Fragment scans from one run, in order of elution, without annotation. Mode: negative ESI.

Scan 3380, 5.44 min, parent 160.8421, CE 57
116.929 (3), 160.842 (100)

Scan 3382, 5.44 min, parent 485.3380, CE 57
60.949 (5), 78.959 (36), 104.917 (6), 196.037 (11), 232.985 (5), 288.292 (87), 485.338 (100)

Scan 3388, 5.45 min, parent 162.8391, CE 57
61.989 (1), 92.996 (2), 113.955 (1), 118.993 (4), 142.993 (1), 162.839 (100)

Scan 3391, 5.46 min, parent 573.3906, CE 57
57.041 (3), 78.959 (36), 152.996 (3), 165.050 (3), 168.044 (2), 222.772 (2), 224.070 (5), 288.292 (60), 409.127 (2), 513.370 (100)

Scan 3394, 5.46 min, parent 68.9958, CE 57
68.996 (100)

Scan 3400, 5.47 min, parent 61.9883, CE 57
61.988 (100)

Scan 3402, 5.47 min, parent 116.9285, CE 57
73.029 (7), 99.926 (78), 116.928 (100)

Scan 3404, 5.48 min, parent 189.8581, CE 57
61.988 (36), 72.061 (2), 84.027 (2), 101.952 (11), 143.865 (100), 145.941 (5), 161.876 (56), 189.858 (16)

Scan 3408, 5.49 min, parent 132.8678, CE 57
127.448 (2), 132.868 (100)

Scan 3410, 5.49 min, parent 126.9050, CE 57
73.001 (1), 126.905 (100)

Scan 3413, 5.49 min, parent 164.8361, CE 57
69.063 (3), 84.067 (3), 94.992 (3), 121.029 (4), 164.836 (100)

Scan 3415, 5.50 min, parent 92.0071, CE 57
51.499 (79), 57.565 (74), 58.582 (100), 65.283 (84), 80.577 (84), 89.254 (86)

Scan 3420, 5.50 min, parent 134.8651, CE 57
52.204 (2), 67.494 (2), 97.534 (2), 102.583 (2), 129.250 (2), 134.865 (100)

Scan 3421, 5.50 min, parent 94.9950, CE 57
76.970 (42), 94.995 (100)

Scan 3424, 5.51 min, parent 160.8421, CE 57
66.026 (1), 99.926 (1), 116.928 (3), 133.158 (1), 160.842 (100)

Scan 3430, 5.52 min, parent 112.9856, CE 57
68.996 (100), 112.986 (3)

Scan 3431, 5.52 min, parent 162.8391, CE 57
57.016 (1), 77.105 (1), 92.996 (2), 118.992 (3), 162.839 (100)

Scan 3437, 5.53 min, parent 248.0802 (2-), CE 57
62.511 (4), 79.957 (43), 82.060 (4), 83.786 (4), 94.701 (4), 108.021 (5), 145.328 (4), 176.995 (9), 184.002 (62), 190.301 (4), 220.730 (5), 223.076 (5), 248.080 (100), 287.038 (9)

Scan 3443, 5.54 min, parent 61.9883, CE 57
61.988 (100)

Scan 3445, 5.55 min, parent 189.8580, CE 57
61.988 (35), 101.952 (8), 102.923 (2), 143.865 (100), 145.942 (2), 161.876 (56), 189.858 (15)

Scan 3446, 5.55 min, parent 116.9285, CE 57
73.029 (7), 99.926 (67), 116.928 (100)

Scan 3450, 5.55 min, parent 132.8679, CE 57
77.014 (3), 132.868 (100)

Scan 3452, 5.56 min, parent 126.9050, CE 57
83.994 (1), 126.905 (100)

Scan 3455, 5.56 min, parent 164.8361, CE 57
52.636 (2), 65.733 (2), 75.808 (2), 104.922 (2), 139.524 (2), 152.543 (2), 162.060 (2), 164.836 (100)

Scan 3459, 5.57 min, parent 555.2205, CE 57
73.072 (7), 79.957 (18), 93.035 (24), 100.856 (5), 108.021 (40), 171.983 (62), 172.991 (9), 193.037 (6), 497.167 (100)

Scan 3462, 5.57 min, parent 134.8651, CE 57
57.404 (3), 65.708 (3), 69.454 (2), 76.757 (2), 134.865 (100)

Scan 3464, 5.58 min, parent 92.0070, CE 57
57.143 (92), 63.408 (100)

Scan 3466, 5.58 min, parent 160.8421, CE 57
94.015 (1), 116.928 (2), 160.842 (100)

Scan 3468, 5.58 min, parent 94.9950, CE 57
69.161 (18), 76.970 (27), 94.995 (100)

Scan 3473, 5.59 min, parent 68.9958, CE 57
50.484 (7), 59.381 (6), 62.647 (6), 63.005 (6), 68.996 (100)

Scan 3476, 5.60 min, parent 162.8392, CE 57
92.996 (2), 118.993 (3), 149.101 (1), 162.839 (100)

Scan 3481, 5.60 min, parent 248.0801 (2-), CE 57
54.987 (3), 79.957 (39), 108.022 (4), 176.993 (5), 184.002 (86), 184.504 (8), 191.009 (4), 200.500 (4), 220.577 (3), 233.808 (3), 246.427 (3), 248.080 (100), 287.038 (6), 417.936 (3)

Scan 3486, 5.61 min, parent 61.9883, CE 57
61.988 (100)

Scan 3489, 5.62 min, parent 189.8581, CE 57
61.988 (37), 101.952 (5), 143.865 (100), 161.876 (51), 189.858 (15)

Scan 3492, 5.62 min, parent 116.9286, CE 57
56.892 (3), 73.029 (5), 90.009 (3), 99.926 (69), 116.929 (100)

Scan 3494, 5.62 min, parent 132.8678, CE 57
52.499 (3), 54.510 (3), 56.769 (3), 69.148 (5), 93.590 (4), 132.868 (100)

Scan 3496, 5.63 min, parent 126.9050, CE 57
51.610 (1), 126.905 (100)

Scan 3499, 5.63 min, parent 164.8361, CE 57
69.223 (2), 76.875 (2), 94.776 (2), 127.232 (3), 164.836 (100)

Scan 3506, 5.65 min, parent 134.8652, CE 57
50.057 (2), 58.856 (3), 62.649 (2), 66.150 (3), 87.540 (3), 134.865 (100)

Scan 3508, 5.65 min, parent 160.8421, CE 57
116.928 (3), 160.842 (100)

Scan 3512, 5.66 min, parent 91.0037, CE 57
55.198 (90), 62.066 (91), 78.650 (94), 83.511 (100)

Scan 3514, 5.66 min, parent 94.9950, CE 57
53.238 (18), 58.764 (16), 60.727 (15), 76.970 (52), 82.625 (18), 94.995 (100)

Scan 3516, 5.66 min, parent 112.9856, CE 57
68.996 (100), 112.986 (3)

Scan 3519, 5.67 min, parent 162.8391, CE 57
92.996 (2), 118.992 (2), 119.941 (1), 162.839 (100)

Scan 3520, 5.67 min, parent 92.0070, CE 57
61.703 (100), 67.104 (90)

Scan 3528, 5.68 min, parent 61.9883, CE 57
61.988 (100)

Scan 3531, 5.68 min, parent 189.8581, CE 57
61.988 (30), 101.952 (6), 143.865 (100), 145.942 (3), 161.876 (50), 189.858 (14)

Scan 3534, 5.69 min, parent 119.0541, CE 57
70.882 (51), 76.970 (100), 104.920 (72)

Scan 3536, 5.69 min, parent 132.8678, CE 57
86.596 (3), 94.184 (3), 110.643 (3), 132.868 (100)

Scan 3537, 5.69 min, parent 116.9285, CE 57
73.029 (7), 99.926 (72), 105.469 (2), 116.929 (100)

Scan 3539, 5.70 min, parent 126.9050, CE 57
54.821 (1), 66.477 (1), 75.808 (1), 126.905 (100)

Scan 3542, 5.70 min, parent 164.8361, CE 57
59.956 (2), 79.200 (2), 81.268 (2), 93.596 (2), 94.221 (3), 102.678 (2), 154.512 (2), 164.836 (100)

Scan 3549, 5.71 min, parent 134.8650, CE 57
71.474 (3), 108.808 (3), 134.865 (100)

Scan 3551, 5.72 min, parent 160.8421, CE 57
116.929 (2), 160.842 (100)

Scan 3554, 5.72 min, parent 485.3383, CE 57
78.959 (42), 140.012 (9), 196.039 (11), 225.877 (3), 288.292 (100), 473.772 (4), 485.339 (79)

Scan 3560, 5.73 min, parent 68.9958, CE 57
51.199 (7), 55.370 (7), 55.756 (6), 68.996 (100)

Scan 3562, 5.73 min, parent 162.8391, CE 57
82.905 (1), 92.996 (2), 118.993 (2), 162.839 (100)

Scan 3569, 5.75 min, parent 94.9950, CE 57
54.938 (26), 68.053 (32), 69.074 (30), 76.970 (64), 94.995 (100)

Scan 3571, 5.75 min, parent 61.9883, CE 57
61.988 (100)

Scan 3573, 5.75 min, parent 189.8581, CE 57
61.988 (32), 101.952 (3), 143.865 (100), 161.876 (51), 189.858 (15)

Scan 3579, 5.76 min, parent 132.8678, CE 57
52.224 (3), 59.596 (3), 63.903 (3), 69.113 (3), 79.535 (3), 90.018 (3), 112.244 (3), 126.446 (3), 132.868 (100)

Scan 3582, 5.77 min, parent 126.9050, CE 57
68.794 (1), 75.810 (1), 126.905 (100)

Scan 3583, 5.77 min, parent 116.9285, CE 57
73.030 (9), 99.926 (71), 116.929 (100)

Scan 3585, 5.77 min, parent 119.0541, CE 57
63.860 (44), 75.416 (52), 76.970 (100), 95.105 (50), 104.920 (49)

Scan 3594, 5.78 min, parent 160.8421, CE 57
99.926 (1), 116.928 (1), 142.925 (1), 160.842 (100)

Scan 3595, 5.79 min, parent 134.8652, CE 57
54.402 (2), 64.708 (2), 80.881 (3), 82.350 (3), 85.659 (3), 116.476 (3), 134.865 (100)

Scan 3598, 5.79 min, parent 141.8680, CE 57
52.433 (14), 54.963 (16), 67.314 (15), 69.828 (18), 72.448 (16), 119.530 (17), 141.868 (100)

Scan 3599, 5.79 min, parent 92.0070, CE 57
56.134 (88), 63.226 (100), 82.939 (93)

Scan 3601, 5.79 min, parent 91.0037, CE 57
55.451 (95), 75.852 (100), 87.926 (89)

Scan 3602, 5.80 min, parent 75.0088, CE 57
50.705 (10), 58.943 (9), 61.825 (9), 71.481 (9), 75.009 (100)

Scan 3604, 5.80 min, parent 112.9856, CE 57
68.996 (100), 112.986 (2)

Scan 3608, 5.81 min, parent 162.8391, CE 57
92.996 (2), 118.992 (2), 142.993 (1), 162.839 (100)

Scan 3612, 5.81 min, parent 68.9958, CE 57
61.792 (9), 65.500 (8), 65.588 (8), 66.180 (8), 68.996 (100)

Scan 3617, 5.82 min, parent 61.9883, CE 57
61.988 (100)

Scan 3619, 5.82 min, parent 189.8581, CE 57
61.988 (36), 101.952 (4), 143.865 (100), 145.941 (2), 161.876 (49), 189.858 (13)

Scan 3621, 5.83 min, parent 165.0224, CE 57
50.254 (100), 59.144 (87), 89.104 (97), 99.256 (100), 99.278 (97), 108.019 (99), 148.601 (99)

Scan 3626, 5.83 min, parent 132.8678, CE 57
58.737 (2), 59.687 (2), 61.937 (2), 70.989 (3), 72.324 (3), 78.530 (3), 132.868 (100)

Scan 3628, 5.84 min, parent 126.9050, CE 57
60.902 (1), 126.905 (100)

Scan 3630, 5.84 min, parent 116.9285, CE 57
67.002 (3), 67.999 (3), 73.029 (6), 99.926 (74), 116.928 (100)

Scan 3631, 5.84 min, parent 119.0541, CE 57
76.970 (79), 91.059 (82), 114.098 (53), 119.054 (100)

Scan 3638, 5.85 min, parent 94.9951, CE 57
69.043 (17), 76.970 (44), 79.957 (100), 94.995 (87)

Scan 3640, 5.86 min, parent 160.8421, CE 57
116.928 (1), 160.842 (100)

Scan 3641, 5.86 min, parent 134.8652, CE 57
71.888 (2), 83.998 (3), 132.062 (3), 134.865 (100)

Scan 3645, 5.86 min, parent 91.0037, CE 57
51.081 (100), 63.145 (93), 65.113 (96), 83.468 (93)

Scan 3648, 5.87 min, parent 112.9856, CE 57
68.996 (100), 112.986 (3)

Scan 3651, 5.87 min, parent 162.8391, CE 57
60.934 (1), 72.898 (1), 92.996 (1), 104.927 (1), 118.993 (2), 162.839 (100)

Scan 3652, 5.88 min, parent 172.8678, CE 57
111.045 (5), 128.878 (100), 154.947 (14)

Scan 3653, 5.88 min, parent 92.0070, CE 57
59.093 (91), 64.913 (100)

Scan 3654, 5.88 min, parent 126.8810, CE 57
52.482 (12), 57.139 (13), 61.330 (14), 104.921 (17), 106.522 (15), 124.204 (14), 126.881 (100)

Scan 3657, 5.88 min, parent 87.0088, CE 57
77.664 (74), 87.009 (100)

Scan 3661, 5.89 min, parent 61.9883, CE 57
61.988 (100)

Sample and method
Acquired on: Thermo Q Exactive HF hybrid Orbitrap
This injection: run type: blank
Project: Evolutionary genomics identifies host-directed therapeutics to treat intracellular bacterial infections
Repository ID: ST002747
